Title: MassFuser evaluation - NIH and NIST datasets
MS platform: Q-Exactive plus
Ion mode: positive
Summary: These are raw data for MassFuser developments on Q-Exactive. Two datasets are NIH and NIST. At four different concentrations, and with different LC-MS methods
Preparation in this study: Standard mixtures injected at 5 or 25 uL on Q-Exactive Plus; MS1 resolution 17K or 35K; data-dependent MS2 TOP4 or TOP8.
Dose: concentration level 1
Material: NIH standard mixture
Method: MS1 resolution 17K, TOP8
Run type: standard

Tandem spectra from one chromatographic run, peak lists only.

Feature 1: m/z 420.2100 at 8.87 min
57.070 5
85.065 9
169.122 8
199.039 4
199.076 7
201.018 14
203.034 21
227.070 100
228.074 9
241.086 9
269.080 52
270.084 6
287.091 8
371.149 8

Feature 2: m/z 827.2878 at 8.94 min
83.049 7
85.065 4
207.099 6
225.016 6
238.995 9
254.018 14
255.026 10
339.084 5
411.141 55
412.145 7
439.136 100
440.140 12

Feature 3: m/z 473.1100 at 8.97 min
58.066 7
83.049 3
177.044 18
227.069 23
277.002 96
278.003 3
295.012 81
343.050 24
361.060 100
362.064 7
379.070 32
380.075 5
427.108 36
445.122 4

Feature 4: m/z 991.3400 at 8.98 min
83.049 7
207.099 6
238.995 10
254.018 16
255.026 11
339.085 4
439.136 100
440.140 12

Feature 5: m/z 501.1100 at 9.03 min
157.017 12
175.028 34
193.039 8
307.012 87
308.016 7
325.023 79
326.026 8
371.043 20
373.023 20
388.045 9
389.055 100
390.058 10
407.066 20
455.100 36

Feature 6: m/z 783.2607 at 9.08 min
83.049 6
207.099 5
238.995 6
254.019 13
255.026 9
367.115 6
439.136 100
440.139 10

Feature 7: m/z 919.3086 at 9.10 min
65.896 5
148.139 6
209.042 5
249.245 6
299.088 100
300.091 8
345.244 6
367.116 53
367.187 7
367.244 10
511.947 5

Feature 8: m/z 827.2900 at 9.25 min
157.047 100
227.070 21
249.052 36
369.096 5
447.661 3
483.164 4
722.038 3

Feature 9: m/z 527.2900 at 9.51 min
189.127 11
227.108 16
228.110 14
229.122 9
244.142 10
245.117 13
261.148 87
262.152 95
263.070 69
263.155 20
264.073 100
265.076 54
476.252 13
494.262 9

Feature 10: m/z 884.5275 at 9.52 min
58.066 100
275.139 48
276.142 4
332.197 10
360.192 90
361.195 10
445.244 59
446.247 8
544.313 11

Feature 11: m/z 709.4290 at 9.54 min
189.127 15
205.159 5
259.205 12
273.221 31
274.224 3
301.216 100
302.219 11
319.226 22

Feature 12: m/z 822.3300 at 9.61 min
57.071 3
67.055 3
85.065 9
169.122 5
203.034 40
231.029 100
232.032 7
233.045 13
269.081 20
287.091 23
299.091 24
300.094 3
317.101 9
401.160 16

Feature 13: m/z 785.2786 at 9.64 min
209.115 3
238.995 11
254.018 16
255.026 9
339.084 4
441.152 100
442.155 14

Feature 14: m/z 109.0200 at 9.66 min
56.965 10
76.998 12
77.999 8
79.021 6
85.007 4
86.003 62
86.026 3
87.004 100
95.009 27
96.010 10

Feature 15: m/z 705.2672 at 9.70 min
320.065 6
327.122 41
328.126 5
335.089 19
361.141 42
362.145 6
367.115 100
368.119 11

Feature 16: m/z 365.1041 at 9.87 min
84.960 37
102.970 5
107.086 3
191.038 63
203.038 4
209.049 23
219.033 100
220.036 5
225.091 12
237.043 29
265.047 24
319.102 8
337.113 6
365.101 43

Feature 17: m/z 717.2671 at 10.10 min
162.029 5
190.060 3
218.055 3
255.099 3
311.125 7
315.062 73
316.067 8
425.194 100
426.197 14

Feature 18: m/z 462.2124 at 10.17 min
67.055 4
85.065 7
227.071 36
228.074 18
231.029 81
232.032 7
233.045 100
234.048 7
299.091 15
317.102 27

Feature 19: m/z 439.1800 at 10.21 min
195.029 5
238.995 4
249.076 3
254.019 10
255.025 4
293.044 11
311.054 58
312.058 6
339.084 27
340.088 3
365.102 7
383.113 100
384.116 12
439.176 7

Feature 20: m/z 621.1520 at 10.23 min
179.034 4
315.062 67
316.067 8
329.078 100
330.082 12

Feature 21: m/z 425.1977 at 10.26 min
190.060 13
205.048 10
218.055 11
238.996 14
267.101 22
297.109 12
307.012 9
311.125 48
325.023 12
325.140 18
335.008 5
356.085 8
407.223 5
425.197 100

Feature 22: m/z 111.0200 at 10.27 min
56.965 12
60.045 4
79.018 11
87.004 20
88.004 100
89.002 22
97.010 50
98.007 11

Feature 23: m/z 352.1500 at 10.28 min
81.070 3
95.086 3
193.086 4
289.086 3
291.989 4
307.013 30
307.096 100
308.099 13
309.998 3
323.127 3
325.023 26

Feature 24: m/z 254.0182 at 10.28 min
173.026 3
182.030 10
191.036 16
200.041 100
209.047 16
221.037 11
230.043 20
231.045 4
238.995 18
254.018 7

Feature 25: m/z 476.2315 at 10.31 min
69.070 6
133.065 8
165.091 7
193.086 100
194.088 7
212.107 16
227.070 3
280.169 21
281.174 3
335.074 3
340.165 4
348.232 12

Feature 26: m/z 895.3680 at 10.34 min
174.029 4
357.110 58
358.113 5
366.143 4
561.246 100
562.250 13

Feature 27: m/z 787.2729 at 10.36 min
58.066 13
171.112 4
193.086 13
201.053 4
216.076 66
217.081 3
357.110 12
363.121 26
410.766 3
453.152 100
454.156 17
654.946 4

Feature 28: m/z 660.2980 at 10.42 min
221.998 3
253.987 5
266.995 10
268.002 6
310.013 22
311.020 6
354.040 100
355.044 15
372.050 15

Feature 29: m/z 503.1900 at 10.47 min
84.960 4
151.075 32
201.043 4
203.106 3
221.012 38
222.020 11
227.071 9
239.023 35
240.030 10
321.101 8
351.112 17
473.149 4
488.171 8
503.196 100

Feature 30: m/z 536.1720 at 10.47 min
121.065 19
137.060 13
151.076 61
152.083 100
177.091 14
189.091 62
190.099 17
202.099 12
203.107 81
234.125 29
323.164 18
354.183 20
386.209 49
418.236 14

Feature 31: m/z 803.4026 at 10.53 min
216.075 4
383.183 11
384.187 12
441.226 100
442.228 16

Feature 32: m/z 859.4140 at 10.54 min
216.076 50
217.082 7
441.180 41
441.225 100
442.184 7
442.229 13

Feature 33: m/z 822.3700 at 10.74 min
123.044 100
147.044 30
149.060 61
151.076 29
153.055 49
163.075 68
167.034 85
177.091 70
179.071 32
201.091 76
203.107 91
253.086 32
341.139 100
553.205 60

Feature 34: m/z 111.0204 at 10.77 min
56.965 11
60.045 4
79.018 9
87.004 21
88.004 100
89.002 21
97.010 52
98.007 11

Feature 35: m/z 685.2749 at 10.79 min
186.065 15
351.157 100
352.160 11
357.110 6

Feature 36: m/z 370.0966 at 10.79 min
83.049 15
84.960 100
102.970 14
139.112 5
165.055 19
231.102 11
253.087 6
295.096 35
296.099 15
347.080 100
348.085 13
351.159 12
352.161 5
365.091 21

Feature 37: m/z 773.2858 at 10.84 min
55.055 5
83.049 100
227.070 14
281.117 3
327.122 26
328.126 3

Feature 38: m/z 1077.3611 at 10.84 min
83.049 66
227.070 14
251.068 3
327.122 10
349.105 9
357.110 77
358.113 8
409.126 100
410.129 11

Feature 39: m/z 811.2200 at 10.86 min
83.049 42
227.070 8
327.122 16
409.125 13
425.100 100
426.104 9
485.302 3

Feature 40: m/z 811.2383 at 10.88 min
83.049 43
227.070 7
327.123 14
409.126 11
409.202 4
425.100 100
426.103 9
485.303 4

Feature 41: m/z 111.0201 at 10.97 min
56.965 10
60.045 4
79.018 8
87.004 22
88.004 100
89.002 22
97.010 53
98.007 11

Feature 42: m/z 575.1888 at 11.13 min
89.890 5
93.070 6
186.029 25
207.814 5
299.088 75
313.272 10
421.170 6
474.744 6
490.123 33
562.284 6
575.189 100

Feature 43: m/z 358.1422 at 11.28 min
311.200 31
312.203 16
317.079 5
317.114 100
318.118 11
335.087 6
335.126 4
339.196 3

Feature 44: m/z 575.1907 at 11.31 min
137.023 4
186.029 20
209.133 4
251.179 69
252.182 4
299.088 68
300.092 3
311.200 19
313.273 3
371.220 3
409.170 11
490.123 26
495.902 3
575.189 100

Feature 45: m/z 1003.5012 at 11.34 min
209.132 4
251.179 82
252.183 7
311.200 9
333.183 10
393.204 100
394.207 11
453.225 49
454.229 6
513.246 27
514.252 4

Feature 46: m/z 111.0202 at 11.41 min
56.965 9
60.045 4
79.018 7
87.004 25
88.004 100
89.002 21
97.010 51
98.007 12

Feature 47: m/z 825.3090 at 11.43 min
57.070 22
163.039 12
227.070 27
245.081 51
246.084 4
251.068 10
269.080 8
299.091 8
329.138 9
351.120 15
377.136 8
411.142 100
412.145 12
437.157 19

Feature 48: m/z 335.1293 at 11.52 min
54.970 1
105.033 2
215.069 1
305.080 17
313.038 4
317.178 9
331.048 4
335.128 100

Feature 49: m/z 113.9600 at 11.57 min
55.935 7
71.029 100
71.930 6
72.937 34
80.035 18
90.001 17
90.948 13
91.001 19
96.081 6
99.006 13
100.006 8
100.024 4
113.964 4

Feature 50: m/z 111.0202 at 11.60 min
56.965 9
60.045 3
79.018 6
87.004 28
88.004 100
89.002 22
97.010 51
98.007 12

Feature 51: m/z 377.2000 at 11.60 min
123.044 14
137.060 21
187.112 12
201.127 27
211.112 15
229.122 100
247.133 17
265.049 39
297.239 12
317.175 73
318.179 12
321.112 36
335.189 39
336.192 18

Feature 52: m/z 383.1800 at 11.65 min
163.112 3
165.018 34
183.029 33
259.060 100
260.064 7

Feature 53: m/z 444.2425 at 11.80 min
55.935 4
191.107 4
194.003 5
264.044 5
276.117 3
324.138 10
344.180 19
347.167 19
362.190 100
363.194 15
365.178 9
376.169 4

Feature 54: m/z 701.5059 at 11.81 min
75.897 3
84.960 29
246.111 4
327.822 4
330.142 4
357.210 15
375.220 48
393.232 100
394.234 20
411.242 60
412.245 5

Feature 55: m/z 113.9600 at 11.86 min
55.935 5
62.024 5
71.029 100
71.930 6
72.937 35
80.035 21
90.001 17
90.948 15
91.001 19
92.000 4
96.081 5
99.006 13
100.006 6
113.964 5

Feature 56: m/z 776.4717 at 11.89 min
359.256 26
377.266 100
378.270 8
577.349 9
595.364 8
613.371 20

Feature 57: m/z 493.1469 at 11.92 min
101.071 6
159.005 17
307.095 4
325.104 100
326.108 9
357.131 66
358.134 7

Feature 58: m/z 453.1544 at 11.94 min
137.023 33
285.112 100
286.117 10
317.138 31
337.253 6

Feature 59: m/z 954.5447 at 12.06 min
142.048 11
431.325 6
459.319 3
477.330 9
564.362 100
565.366 17

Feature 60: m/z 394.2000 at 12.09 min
69.070 19
70.073 8
268.068 27
269.071 41
270.073 8
280.068 27
281.071 42
282.074 7
324.131 10
325.134 29
336.131 28
337.134 100
338.136 21
394.200 34

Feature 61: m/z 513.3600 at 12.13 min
99.081 5
109.101 3
133.101 3
187.148 4
353.249 10
367.266 4
395.258 5
397.274 100
398.274 17
451.322 18
469.332 3
513.359 4

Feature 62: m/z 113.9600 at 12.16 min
55.935 4
62.024 3
71.029 100
71.930 4
72.937 27
80.035 18
90.001 22
90.948 14
91.001 24
96.081 4
99.006 14
100.006 8
100.024 4
113.964 3

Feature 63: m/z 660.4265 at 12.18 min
105.034 30
168.175 8
182.190 50
208.206 11
226.217 12
311.074 6
332.258 100
333.260 18

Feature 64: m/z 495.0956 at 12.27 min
128.058 31
226.123 33
282.185 67
283.188 20
341.011 32
357.006 56
358.013 17
371.993 26
372.999 15
375.021 20
375.988 35
384.999 100
386.005 24
413.071 9

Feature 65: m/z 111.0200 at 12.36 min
56.965 6
77.999 4
79.018 6
87.004 27
88.004 100
89.002 21
97.010 50
98.007 10

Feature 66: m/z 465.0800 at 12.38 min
69.070 51
210.067 13
284.013 58
287.001 42
302.023 11
305.011 30
312.007 82
314.995 11
325.988 11
328.001 13
333.007 27
346.014 45
355.998 100
374.008 67

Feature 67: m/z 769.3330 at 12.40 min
121.028 100
122.032 3
143.011 8
361.141 76
362.144 11
431.183 15

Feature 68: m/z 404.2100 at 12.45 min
83.049 49
199.016 17
209.117 13
227.071 26
255.065 7
285.076 14
286.083 8
287.090 16
317.102 12
325.143 18
327.122 12
357.170 8
387.181 100
388.183 13

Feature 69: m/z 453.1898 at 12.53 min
121.029 8
321.075 5
327.126 8
345.138 19
346.141 7
353.103 32
411.185 40
412.188 26
429.195 100
430.199 59
431.200 6
447.207 6
453.189 41

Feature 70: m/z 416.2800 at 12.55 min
106.063 8
119.086 11
220.095 8
227.029 10
244.131 14
283.092 10
283.263 7
314.172 6
321.109 5
342.204 100
343.208 12
351.155 6
398.267 7
416.279 18

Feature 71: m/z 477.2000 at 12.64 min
226.123 5
236.993 41
282.184 10
330.109 5
368.161 7
369.169 6
399.178 14
400.184 8
409.153 9
427.165 79
428.168 13
445.176 100
446.178 14
477.201 64

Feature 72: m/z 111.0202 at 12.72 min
56.965 6
79.018 4
87.004 27
88.004 100
89.002 21
97.010 50
98.007 12

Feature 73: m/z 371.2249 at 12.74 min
165.055 30
229.086 16
297.185 4
311.200 100
312.203 11
339.197 11

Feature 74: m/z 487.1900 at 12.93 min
57.071 3
89.060 7
220.998 29
427.165 100
428.169 12

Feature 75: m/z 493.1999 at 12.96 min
53.013 5
57.070 10
89.060 6
92.916 6
107.049 12
124.154 7
125.880 7
240.868 7
281.900 7
303.116 7
353.035 12
359.051 10
371.046 12
493.199 100

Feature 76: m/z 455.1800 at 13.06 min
139.076 5
155.009 6
198.787 5
215.825 6
370.179 23
371.135 6
406.155 23
415.162 12
435.193 36
435.693 10
444.198 84
444.699 31
455.183 100

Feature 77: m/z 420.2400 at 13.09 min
286.115 8
287.118 11
302.110 13
303.112 21
316.129 15
317.133 51
318.136 100
319.139 23
348.152 11
349.155 29
388.216 12
404.210 31
405.213 9
420.235 29

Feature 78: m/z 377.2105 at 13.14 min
57.070 6
84.960 20
94.065 3
178.159 41
234.222 3
326.201 8
336.183 18
344.212 6
353.201 5
354.196 100
355.198 10
372.206 27
373.211 3

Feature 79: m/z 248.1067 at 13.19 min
107.049 1
124.087 35
125.091 5
135.080 4
148.086 1
163.112 13
164.116 1
173.133 1
195.113 3
248.107 100

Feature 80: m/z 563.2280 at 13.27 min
207.065 32
219.065 26
231.065 100
232.069 6
271.096 3
275.128 17
289.107 4

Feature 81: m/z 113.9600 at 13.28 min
55.935 4
71.029 100
71.930 4
72.937 30
79.054 4
80.035 18
90.001 33
90.948 14
91.001 30
96.081 4
99.006 16
100.006 13
100.024 4
113.964 5

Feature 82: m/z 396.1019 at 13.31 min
119.086 4
253.076 5
279.137 5
282.033 4
295.041 5
300.042 4
310.065 10
317.062 8
318.071 5
328.039 4
335.073 35
336.076 4
350.097 100
351.100 13

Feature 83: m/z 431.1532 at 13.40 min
119.086 32
135.080 9
299.059 11
311.294 15
313.037 7
317.071 8
331.050 7
387.162 19
403.157 14
405.174 100
406.178 15
413.142 7
423.187 7
431.153 35

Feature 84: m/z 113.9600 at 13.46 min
55.935 4
62.024 5
71.029 100
71.930 6
72.937 32
80.035 22
90.001 29
90.948 12
91.001 23
99.006 18
100.006 10
100.024 5
113.964 4

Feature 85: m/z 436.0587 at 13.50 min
101.071 4
151.076 10
263.000 39
275.001 4
281.010 4
297.075 9
317.134 4
377.047 82
378.051 12
391.023 4
395.059 3
418.228 11
421.037 100
422.039 15

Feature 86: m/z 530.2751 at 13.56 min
339.162 3
351.159 99
352.164 14
367.157 7
381.170 3
382.178 100
383.182 14
413.196 36
414.201 5

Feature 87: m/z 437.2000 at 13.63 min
297.042 21
313.036 9
315.052 14
325.071 100
326.074 11
381.134 25
382.137 4
397.093 4
437.196 13

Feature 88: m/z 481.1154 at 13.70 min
270.103 45
272.119 93
274.135 46
299.036 55
317.049 40
326.025 35
339.032 34
340.039 48
345.043 39
360.048 31
366.092 60
380.072 49
394.087 100
422.082 32

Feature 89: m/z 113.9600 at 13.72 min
55.935 4
62.024 3
71.029 100
71.930 5
72.937 24
80.035 19
90.001 25
90.948 11
91.001 30
96.081 3
99.006 15
100.006 8
113.964 3

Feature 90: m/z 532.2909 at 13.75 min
328.129 10
332.125 6
338.149 6
342.147 11
346.142 19
353.176 9
359.149 10
369.171 16
373.165 10
384.193 64
385.203 7
400.189 12
415.212 100
416.215 13

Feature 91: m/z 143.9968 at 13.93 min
56.965 8
59.061 3
70.013 19
79.018 100
84.960 21
85.040 5
88.023 47
102.970 4
116.972 8
121.966 17
122.019 6
